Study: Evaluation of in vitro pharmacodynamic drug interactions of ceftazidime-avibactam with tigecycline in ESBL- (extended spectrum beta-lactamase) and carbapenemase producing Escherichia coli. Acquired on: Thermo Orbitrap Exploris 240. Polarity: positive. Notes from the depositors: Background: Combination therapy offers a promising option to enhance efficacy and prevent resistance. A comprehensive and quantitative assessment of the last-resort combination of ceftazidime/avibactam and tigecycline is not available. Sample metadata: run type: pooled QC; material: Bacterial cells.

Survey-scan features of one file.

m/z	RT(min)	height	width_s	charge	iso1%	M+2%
603.316	5.99	7.1e5	6	1	37	-
643.348	6.01	8.8e5	6	-	-	-
379.195	6.01	5.3e5	8	-	-	-
699.341	6.03	6.2e6	6	1	32	6
173.128	6.03	5.6e6	7	1	9	-
471.281	6.03	5.0e6	20	1	25	-
471.292	6.03	1.9e6	7	1	22	-
543.313	6.03	1.5e6	9	1	33	-
358.161	6.03	1.4e6	9	1	22	-
248.111	6.03	1.4e6	7	-	-	-
248.107	6.03	1.1e6	7	-	-	-
150.054	6.03	9.6e5	6	-	-	-
150.054	6.03	9.3e5	11	-	-	-
355.161	6.03	7.6e5	8	-	-	-
706.379	6.03	6.2e5	7	-	-	-
61.778	6.03	5.8e5	7	-	-	-
372.156	6.04	5.2e6	10	-	-	-
721.323	6.04	2.5e6	6	1	33	-
376.154	6.04	8.4e5	8	-	-	-
737.296	6.04	8.1e5	6	-	-	-
228.416	6.04	6.7e5	14	-	-	-
709.379	6.04	6.4e5	7	1	32	-
655.315	6.06	2.5e6	6	1	30	-
628.300	6.06	9.3e5	6	1	22	-
74.060	6.06	6.2e5	14	-	-	-
552.252	6.07	5.8e6	6	1	26	10
61.011	6.07	2.9e6	7	-	-	-
511.287	6.07	2.7e6	11	1	33	-
677.296	6.07	1.6e6	6	1	33	-
611.288	6.07	1.1e6	5	-	-	-
150.033	6.07	6.7e5	11	-	-	-
401.185	6.07	5.1e5	6	-	-	-
344.104	6.09	5.1e6	5	1	11	8
520.279	6.09	5.0e6	7	1	19	-
328.130	6.09	2.4e6	6	-	-	-
532.280	6.09	1.7e6	8	1	31	-
138.055	6.09	1.7e6	8	-	-	-
575.322	6.09	1.7e6	6	1	22	-
138.048	6.09	1.5e6	12	-	-	-
265.155	6.09	1.5e6	7	-	-	-
531.296	6.09	1.4e6	5	1	19	-
105.056	6.09	1.2e6	11	-	-	-
129.102	6.09	1.1e6	12	-	-	-
157.097	6.09	1.0e6	17	-	-	-
445.265	6.09	6.7e5	6	-	-	-
549.243	6.09	6.2e5	6	-	-	-
693.271	6.09	5.8e5	6	-	-	-
633.270	6.09	5.7e5	4	1	52	-
509.236	6.09	5.0e5	7	-	-	-
591.316	6.10	5.2e6	6	1	29	-
378.202	6.10	3.7e6	8	1	21	-
330.202	6.10	3.6e6	7	1	18	-
286.165	6.10	1.6e6	4	-	-	-
667.377	6.10	1.4e6	8	1	26	-
657.325	6.10	1.4e6	6	1	31	-
106.049	6.10	1.3e6	12	-	-	-
316.198	6.10	9.9e5	8	-	-	-
613.298	6.10	8.5e5	5	1	41	-
226.082	6.10	5.3e5	21	-	-	-
416.158	6.10	5.1e5	6	-	-	-
102.055	6.12	4.2e6	12	1	4	-
61.011	6.12	2.7e6	6	-	-	-
151.058	6.12	1.9e6	12	-	-	-
400.186	6.12	1.2e6	6	-	-	-
505.276	6.12	1.0e6	7	-	-	-
87.026	6.12	9.8e5	12	-	-	-
663.370	6.12	9.5e5	6	-	-	-
352.020	6.12	7.9e5	4	-	-	-
74.060	6.12	6.3e5	5	-	-	-
231.097	6.12	5.1e5	14	-	-	-
287.173	6.13	2.3e6	6	-	-	-
593.326	6.13	2.1e6	6	1	28	-
183.149	6.13	1.8e6	7	1	20	-
251.114	6.13	1.2e6	10	-	-	-
150.063	6.13	1.1e6	6	-	-	-
615.370	6.13	8.9e5	6	-	-	-
109.063	6.13	8.4e5	10	-	-	-
71.544	6.13	5.2e5	6	-	-	-
308.158	6.15	5.2e6	6	1	15	-
470.297	6.15	3.3e6	6	1	17	-
211.144	6.15	3.1e6	7	1	10	-
519.255	6.15	1.2e6	8	-	-	-
320.197	6.15	7.5e5	9	-	-	-
628.366	6.15	7.3e5	5	-	-	-
465.232	6.15	7.1e5	10	1	34	-
609.300	6.15	7.0e5	4	-	-	-
491.250	6.16	2.6e6	7	1	28	-
457.265	6.16	1.9e6	18	1	22	-
645.381	6.16	1.8e6	7	1	40	-
286.167	6.16	1.5e6	5	-	-	-
352.187	6.16	1.4e6	7	1	29	-
150.055	6.16	1.3e6	10	-	-	-
556.333	6.16	1.1e6	10	1	24	-
511.323	6.16	1.0e6	7	1	30	-
481.206	6.16	7.9e5	8	-	-	-
245.149	6.16	7.8e5	9	-	-	-
302.207	6.16	7.3e5	9	-	-	-
511.219	6.16	6.6e5	11	-	-	-
483.292	6.16	5.9e5	11	-	-	-
527.193	6.16	5.3e5	11	-	-	-
